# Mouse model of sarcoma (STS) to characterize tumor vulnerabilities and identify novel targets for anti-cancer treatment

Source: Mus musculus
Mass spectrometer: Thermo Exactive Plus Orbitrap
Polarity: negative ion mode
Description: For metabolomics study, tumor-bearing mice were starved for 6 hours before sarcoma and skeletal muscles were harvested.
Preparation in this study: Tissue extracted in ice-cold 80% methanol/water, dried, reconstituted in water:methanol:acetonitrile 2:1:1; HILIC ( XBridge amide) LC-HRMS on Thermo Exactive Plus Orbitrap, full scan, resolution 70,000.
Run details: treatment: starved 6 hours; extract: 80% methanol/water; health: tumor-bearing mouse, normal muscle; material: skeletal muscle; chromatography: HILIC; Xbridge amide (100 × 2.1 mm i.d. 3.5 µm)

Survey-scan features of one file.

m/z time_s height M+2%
141.032 570 3.8e4 -
177.983 570 3.6e4 -
156.954 570 3.4e4 -
466.897 570 3.2e4 -
268.942 570 3.1e4 -
353.949 570 2.8e4 -
238.958 570 2.5e4 -
362.931 570 2.2e4 -
474.884 570 2.2e4 -
362.960 570 2.0e4 -
138.999 570 1.9e4 -
354.973 570 1.9e4 -
281.011 570 1.8e4 -
303.951 570 1.7e4 -
354.904 570 1.7e4 -
138.042 570 1.7e4 -
281.004 570 1.5e4 -
396.984 570 1.5e4 -
367.197 570 1.3e4 -
172.958 571 3.0e5 -
182.989 571 1.8e5 -
286.917 571 1.8e5 -
154.947 571 1.6e5 -
162.960 571 1.6e5 -
198.966 571 1.3e5 -
258.987 571 1.0e5 -
206.950 571 8.7e4 -
241.018 571 8.4e4 -
248.940 571 5.6e4 -
322.968 571 5.0e4 -
174.954 571 4.2e4 -
222.015 571 3.9e4 -
384.894 571 3.8e4 -
341.026 571 3.3e4 -
173.957 571 3.1e4 -
216.976 571 3.0e4 -
296.943 571 3.0e4 -
160.962 571 2.6e4 -
280.957 571 2.5e4 -
348.044 571 1.8e4 -
424.886 571 1.8e4 -
137.025 571 1.0e4 -
188.939 572 3.4e5 -
228.932 572 2.2e5 -
256.996 572 1.1e5 -
176.044 572 8.4e4 -
122.968 572 7.8e4 -
326.909 572 7.8e4 -
294.904 572 6.2e4 -
202.120 572 5.5e4 -
318.922 572 5.2e4 -
224.916 572 4.1e4 -
448.005 572 3.9e4 -
345.215 572 3.9e4 -
334.897 572 3.8e4 -
392.881 572 3.3e4 -
178.980 572 3.3e4 -
114.936 572 2.9e4 -
288.933 572 2.8e4 -
256.927 572 2.4e4 -
206.929 572 2.2e4 -
400.868 572 2.2e4 -
256.921 572 2.2e4 -
408.855 572 1.9e4 -
178.934 572 1.7e4 -
432.874 572 1.7e4 -
264.979 572 1.5e4 -
527.970 572 1.2e4 -
200.962 572 1.1e4 -
217.012 572 1.0e4 -
204.913 573 2.7e5 -
124.007 573 2.3e5 -
244.906 573 1.1e5 -
278.929 573 1.0e5 -
134.973 573 8.7e4 -
240.964 573 7.8e4 -
310.878 573 6.3e4 -
214.940 573 5.5e4 -
216.929 573 4.8e4 -
302.891 573 4.5e4 -
180.952 573 4.1e4 -
144.975 573 3.9e4 -
246.064 573 3.3e4 -
100.986 573 2.7e4 -
199.008 573 2.0e4 -
272.901 573 1.7e4 -
240.118 573 1.6e4 -
242.080 573 1.5e4 -
232.950 573 1.2e4 -
152.044 573 1.1e4 -
276.941 573 1.1e4 -
312.915 573 1.1e4 -
156.984 573 1.1e4 -
156.986 573 1.0e4 -
238.911 573 8.8e3 -
114.980 575 5.9e4 -
236.919 575 4.2e4 -
350.871 575 2.4e4 -
118.952 575 1.9e4 -
281.108 575 1.7e4 -
338.942 575 1.5e4 -
318.996 575 1.4e4 -
238.901 575 1.2e4 -
188.966 575 1.1e4 -
222.969 575 1.1e4 -
442.018 575 1.1e4 -
456.835 575 9.5e3 -
113.055 575 8.4e3 -
198.918 575 8.2e3 -
198.962 576 2.9e4 -
125.043 576 2.6e4 -
194.947 576 2.5e4 -
416.842 576 2.0e4 -
206.911 576 2.0e4 -
159.010 576 1.8e4 -
136.962 576 8.4e3 -
140.012 577 7.1e4 -
138.942 577 4.4e4 -
260.880 577 3.7e4 -
260.026 577 2.8e4 -
172.929 577 2.5e4 -
192.018 577 1.8e4 -
296.931 577 9.7e3 -
160.950 579 5.3e4 -
116.960 579 4.0e4 -
158.970 579 3.0e4 -
326.852 579 2.7e4 -
432.817 579 1.8e4 -
168.043 579 1.7e4 -
174.918 579 1.2e4 -
196.926 579 1.0e4 -
426.023 580 1.5e5 -
220.887 580 8.0e4 -
192.958 580 5.1e4 -
263.476 580 3.8e4 -
145.062 580 3.2e4 -
366.845 580 1.9e4 -
168.078 580 1.8e4 -
216.994 580 1.5e4 -
184.986 580 1.4e4 -
222.886 580 1.2e4 -
382.819 580 9.8e3 -
448.790 580 9.0e3 -
384.996 580 8.4e3 -
575.184 580 8.2e3 -
272.970 580 8.0e3 -
505.989 582 2.8e4 -
256.938 582 2.1e4 -
134.926 582 1.1e4 -
276.854 582 9.7e3 -
119.000 582 8.8e3 -
114.926 582 8.4e3 -
625.189 583 6.3e4 7
261.027 583 9.3e3 -
257.006 583 9.0e3 -
150.947 585 3.3e4 -
306.077 585 1.8e4 -
314.980 585 1.2e4 -
305.069 585 1.0e4 -
199.002 585 9.5e3 -
263.977 585 8.5e3 -
280.900 585 8.1e3 -
338.989 586 6.7e4 -
174.947 586 4.6e4 -
113.025 586 3.0e4 -
161.010 586 2.7e4 -
296.083 586 2.1e4 -
176.936 586 1.7e4 -
236.861 586 1.1e4 -
201.016 586 1.1e4 -
342.826 586 1.0e4 -
214.928 588 1.3e4 -
238.889 589 8.1e3 -
427.027 590 1.6e4 -
172.917 590 8.4e3 -
148.044 590 8.3e3 -
356.104 592 2.7e4 -
194.937 592 1.7e4 -
255.075 592 1.6e4 -
307.152 592 1.0e4 -
241.060 595 8.0e3 -
130.062 596 1.8e4 -
178.960 596 1.8e4 -
238.982 596 1.1e4 -
118.005 596 9.7e3 -
535.647 598 8.2e3 -
210.959 601 1.6e4 -
232.976 602 3.7e4 -
194.982 602 2.5e4 -
114.936 602 2.4e4 -
236.992 606 9.1e4 -
211.084 606 1.1e4 -
201.035 607 1.2e4 -
410.825 607 7.9e3 -
252.970 612 2.3e4 -
359.160 613 7.4e4 -
285.123 613 2.4e4 -
214.049 613 2.0e4 -
361.139 613 1.5e4 -
334.897 613 1.3e4 -
196.038 613 1.2e4 -
201.016 613 1.2e4 -
114.936 615 2.6e4 -
219.135 615 1.7e4 -
141.012 616 1.9e4 -
238.990 616 1.8e4 -
222.915 620 1.7e4 -
216.992 620 1.2e4 -
328.879 620 8.9e3 -
246.930 621 1.1e4 -
180.958 623 1.3e4 -
230.151 624 2.3e5 -
304.188 624 2.0e5 -
201.136 624 1.4e5 9
117.004 624 6.2e4 -
244.167 624 4.4e4 -
306.167 624 1.8e4 -
168.949 624 1.2e4 -
214.120 624 8.8e3 -
140.966 624 8.6e3 -
201.088 626 2.1e4 -
160.019 626 1.3e4 -
152.971 626 1.2e4 -
290.173 626 1.1e4 -
415.257 627 1.1e5 -
296.162 627 2.6e4 -
341.220 627 1.3e4 -
417.236 627 1.2e4 -
355.236 627 1.2e4 -
119.002 627 9.7e3 -
216.135 628 2.6e5 -
201.033 628 1.1e4 -
339.204 628 8.0e3 -
211.107 631 1.5e4 -
171.075 631 1.1e4 -
145.091 633 8.8e4 -
217.139 633 2.7e4 -
114.936 633 2.6e4 -
253.131 633 8.7e3 -
145.101 634 3.4e5 -
159.114 634 2.8e5 -
189.125 634 2.8e5 -
202.120 634 8.9e4 -
245.099 634 4.1e4 20
267.094 634 3.7e4 -
263.068 634 2.0e4 -
141.067 634 1.8e4 -
267.037 634 1.3e4 -
309.053 634 9.2e3 -
120.020 634 9.0e3 -
313.186 635 3.1e5 -
185.091 635 2.1e5 -
287.110 635 8.8e4 17
143.083 635 8.1e4 -
243.075 635 6.9e4 -
229.081 635 6.1e4 -
265.057 635 5.9e4 -
199.070 635 5.1e4 -
213.086 635 5.1e4 -
261.077 635 4.5e4 -
181.059 635 4.4e4 -
219.066 635 4.0e4 -
329.160 635 3.2e4 -
203.089 635 3.2e4 -
299.170 635 2.9e4 -
175.025 635 2.9e4 -
291.055 635 2.4e4 -
251.063 635 2.2e4 -
353.179 635 2.0e4 -
245.055 635 1.8e4 -
237.993 635 1.6e4 -
307.029 635 1.5e4 -
165.065 635 1.4e4 -
187.145 635 1.4e4 -
258.157 635 1.3e4 -
357.027 635 1.2e4 -
175.061 635 1.2e4 -
243.081 635 1.2e4 -
112.040 635 1.0e4 -
347.060 635 1.0e4 -
172.109 635 9.8e3 -
331.184 635 9.6e3 -
281.031 635 9.2e3 -
347.162 635 8.9e3 -
343.080 635 8.2e3 -
419.151 635 8.0e3 -
133.014 637 2.7e5 -
146.095 637 1.5e5 -
247.166 637 9.3e4 -
319.064 637 7.1e4 -
303.088 637 5.8e4 -
203.057 637 3.2e4 -
128.072 637 2.0e4 -
201.065 637 1.8e4 -
309.171 637 1.7e4 -
141.012 637 1.4e4 -
285.039 637 1.3e4 -
201.018 637 1.2e4 -
373.001 637 1.1e4 -
309.105 637 1.1e4 -
273.094 637 1.1e4 -
241.087 637 1.0e4 -
331.101 637 8.9e3 -
333.251 637 8.5e3 -
283.068 637 8.4e3 -
249.145 637 8.4e3 -
205.054 637 8.1e3 -
244.142 638 3.6e4 -
179.056 638 1.4e4 -
119.035 638 1.4e4 -
187.062 638 1.2e4 -
325.162 638 1.2e4 -
142.999 638 8.6e3 -
272.150 638 7.8e3 -
239.115 639 1.3e5 -
145.092 639 1.3e5 -
230.076 639 1.2e5 -
173.129 639 6.3e4 -
114.936 639 3.8e4 -
145.062 639 3.6e4 -
115.004 639 3.4e4 -
173.095 639 3.2e4 -
145.040 639 2.5e4 -
128.035 639 1.9e4 -
186.094 639 1.4e4 -
135.030 639 1.0e4 -
132.030 639 9.6e3 -
323.077 639 9.3e3 -
155.947 639 8.4e3 -
232.925 639 8.4e3 -
163.049 639 7.9e3 -
166.984 640 3.4e5 -
145.104 640 1.5e5 -
225.099 640 8.9e4 -
161.093 640 7.3e4 -
258.171 640 5.9e4 -
196.994 640 4.3e4 -
191.020 640 4.1e4 -
211.060 640 3.7e4 -
147.105 640 3.5e4 -
114.056 640 2.7e4 -
327.182 640 2.4e4 -
168.981 640 2.3e4 -
132.080 640 2.2e4 -
145.078 640 2.1e4 -
357.166 640 2.1e4 -
293.176 640 2.0e4 -
277.090 640 1.8e4 -
129.019 640 1.7e4 -
242.126 640 1.6e4 -
117.019 640 1.5e4 -
184.995 640 1.5e4 -
157.036 640 1.4e4 -
201.016 640 1.3e4 -
134.018 640 1.3e4 -
165.041 640 1.3e4 -
125.036 640 1.2e4 -
308.187 640 8.0e3 -
359.016 640 7.9e3 -
153.067 640 7.8e3 -
156.078 642 2.7e5 -
323.146 642 2.5e5 2
341.192 642 2.3e5 -
195.086 642 2.0e5 -
255.108 642 2.0e5 -
132.086 642 1.8e5 -
178.060 642 1.1e5 -
174.102 642 1.1e5 -
258.082 642 7.4e4 -
345.215 642 7.4e4 54
187.120 642 6.1e4 -
315.116 642 4.4e4 14
293.064 642 3.5e4 -
167.983 642 3.5e4 -
271.081 642 3.4e4 -
313.090 642 3.4e4 -
195.051 642 3.3e4 -
126.056 642 2.7e4 -
307.151 642 1.6e4 -
147.030 642 1.6e4 -
148.973 642 1.6e4 -
240.001 642 1.2e4 -
111.009 642 1.2e4 -
150.042 642 1.1e4 -
385.173 642 1.1e4 -
118.051 642 9.6e3 -
322.150 642 9.4e3 -
361.111 642 7.9e3 -
369.199 643 1.3e5 -
331.093 643 2.4e4 -
241.092 643 2.1e4 -
363.174 643 2.0e4 -
485.199 643 1.6e4 -
194.034 643 1.2e4 -
146.046 643 1.1e4 -
145.107 644 3.6e4 -
131.077 644 2.2e4 -
173.114 644 2.1e4 -
145.109 644 1.6e4 -
521.328 644 1.5e4 -
